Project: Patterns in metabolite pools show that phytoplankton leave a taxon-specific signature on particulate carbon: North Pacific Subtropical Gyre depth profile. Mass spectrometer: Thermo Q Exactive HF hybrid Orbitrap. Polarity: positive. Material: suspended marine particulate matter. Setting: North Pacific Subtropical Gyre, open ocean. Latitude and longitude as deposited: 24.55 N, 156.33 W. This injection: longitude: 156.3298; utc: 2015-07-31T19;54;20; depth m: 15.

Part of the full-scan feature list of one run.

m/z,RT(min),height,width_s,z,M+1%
136.062,2.16,7.3e5,5,1,7
165.133,2.36,2.1e6,3,1,4
148.106,2.37,1.5e7,3,1,1
149.109,2.37,1.7e6,3,1,4
147.100,2.37,1.2e6,3,-,-
127.039,2.41,5.5e6,1,1,7
136.062,2.41,1.2e6,2,-,-
111.045,2.41,9.5e5,1,-,-
113.024,2.41,8.8e5,1,-,-
127.039,2.44,1.7e6,1,1,6
136.062,2.57,6.6e5,9,-,-
127.039,2.60,3.2e6,1,-,-
127.039,2.70,1.5e6,3,1,7
361.147,2.73,6.3e5,5,1,16
127.039,2.74,1.5e6,1,-,-
147.077,2.77,6.4e5,122,-,-
136.062,2.82,1.0e6,1,1,5
131.082,2.88,2.6e6,160,-,-
99.056,2.88,8.0e5,189,-,-
140.082,2.88,7.7e5,176,-,-
127.039,2.95,1.5e6,2,1,7
136.062,2.95,9.7e5,5,-,-
103.087,2.95,8.0e5,157,-,-
119.082,2.96,6.6e5,164,-,-
249.134,2.96,8.4e5,4,-,-
271.115,2.97,1.6e6,4,1,11
185.115,3.00,7.5e5,5,1,8
163.133,3.00,7.3e5,12,1,9
127.039,3.06,1.9e6,1,1,6
127.039,3.13,2.8e6,1,-,-
111.045,3.13,8.0e5,1,-,-
136.062,3.16,1.2e6,2,1,5
129.066,3.16,7.2e5,150,-,-
98.072,3.16,1.0e6,186,-,-
127.039,3.19,1.4e7,1,1,7
111.045,3.19,3.1e6,1,-,-
109.029,3.19,1.6e6,1,-,-
136.062,3.19,1.3e6,2,-,-
145.050,3.19,1.2e6,1,-,-
113.024,3.19,1.1e6,1,-,-
129.055,3.19,1.0e6,1,-,-
99.045,3.19,8.7e5,1,-,-
115.039,3.19,8.5e5,1,-,-
127.039,3.33,3.7e6,1,1,6
136.062,3.33,1.1e6,1,-,-
111.045,3.33,6.5e5,1,-,-
111.092,3.35,1.6e6,173,-,-
127.039,3.37,3.3e6,1,1,6
111.045,3.37,9.5e5,1,-,-
113.024,3.37,7.7e5,1,-,-
101.071,3.38,2.0e6,193,-,-
136.062,3.40,1.1e6,4,-,-
126.103,3.50,1.8e6,177,-,-
124.087,3.50,1.1e6,178,1,6
128.119,3.50,6.7e5,173,-,-
127.039,3.56,3.4e6,1,-,-
136.062,3.56,1.3e6,2,-,-
111.045,3.56,6.4e5,1,-,-
123.041,3.67,5.2e6,1,-,-
151.035,3.67,4.4e6,1,1,4
164.067,3.67,1.2e6,1,1,5
128.020,3.67,8.5e5,1,-,-
125.038,3.67,7.9e5,1,-,-
141.051,3.67,7.7e5,2,1,11
136.062,3.75,1.5e6,1,1,5
127.039,3.75,9.9e5,1,-,-
375.163,3.75,6.6e5,3,1,15
127.039,3.80,8.7e5,1,-,-
127.039,4.00,1.1e6,1,1,6
127.039,4.07,8.5e5,2,1,5
113.964,4.11,1.8e6,189,1,2
98.513,4.11,7.2e5,54,-,-
136.062,4.21,1.0e6,3,1,5
127.039,4.21,9.2e5,1,1,5
383.154,4.24,2.2e6,2,1,9
460.276,4.24,1.3e6,3,1,21
465.232,4.24,7.7e5,3,1,20
127.039,4.37,1.2e6,1,-,-
127.039,4.51,2.9e6,2,-,-
127.039,4.58,7.3e6,1,1,6
136.062,4.58,1.6e6,1,1,4
111.045,4.58,1.5e6,1,-,-
99.045,4.58,8.7e5,3,1,4
109.029,4.58,8.4e5,1,-,-
129.055,4.58,6.9e5,1,-,-
321.155,4.58,1.1e6,3,1,14
343.137,4.59,5.8e6,3,1,15
338.181,4.59,5.2e6,3,1,15
366.213,4.59,1.8e6,3,1,16
136.062,4.82,1.0e6,2,-,-
181.102,4.92,2.8e6,5,1,10
134.091,4.92,7.3e5,5,1,8
135.097,4.93,2.0e6,3,1,15
127.039,4.93,1.6e6,2,-,-
151.092,4.93,7.4e5,2,1,10
532.298,5.02,1.4e6,3,1,25
537.253,5.02,6.4e5,3,1,22
127.039,5.03,2.0e6,2,1,5
127.039,5.09,1.4e6,2,1,6
127.039,5.13,3.4e6,2,1,6
